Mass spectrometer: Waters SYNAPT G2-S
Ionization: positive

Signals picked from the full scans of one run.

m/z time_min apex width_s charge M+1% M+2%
328.204 2.50 3.4e2 14 - - -
142.977 2.50 2.3e2 25 - - -
127.991 2.50 1.7e2 8 - - -
332.949 2.50 1.1e2 9 - - -
350.896 2.52 4.8e2 10 - - -
198.959 2.52 4.7e2 13 - - -
272.935 2.52 4.0e2 13 - - -
320.902 2.52 3.1e2 24 - - -
280.873 2.52 3.0e2 22 - - -
318.903 2.52 2.8e2 10 - - -
131.931 2.52 2.8e2 26 - - -
124.957 2.52 2.4e2 4 - - -
347.899 2.52 2.2e2 6 - - -
265.025 2.52 1.6e2 7 - - -
184.986 2.52 1.5e2 6 - - -
321.153 2.53 5.8e2 9 - - -
270.918 2.53 5.4e2 31 - - -
146.031 2.53 4.0e2 12 - - -
240.928 2.53 3.1e2 12 - - -
182.903 2.53 2.3e2 19 - - -
342.221 2.53 1.5e2 9 - - -
188.024 2.55 2.8e2 18 - - -
363.198 2.55 2.6e2 13 - - -
107.951 2.55 1.9e2 18 - - -
194.118 2.55 1.7e2 21 - - -
234.955 2.57 4.6e2 7 - - -
413.267 2.57 3.0e2 65 - - -
138.993 2.57 2.8e2 22 - - -
325.922 2.57 2.5e2 26 - - -
215.993 2.57 2.2e2 13 - - -
218.911 2.59 6.0e2 19 - - -
383.119 2.59 4.6e2 14 - - -
97.029 2.59 3.8e2 16 - - -
150.113 2.59 3.0e2 21 - - -
117.960 2.59 2.6e2 15 - - -
312.887 2.59 2.5e2 14 - - -
150.015 2.59 2.3e2 12 - - -
131.952 2.59 2.1e2 24 - - -
345.209 2.59 2.0e2 16 - - -
219.900 2.59 2.0e2 9 - - -
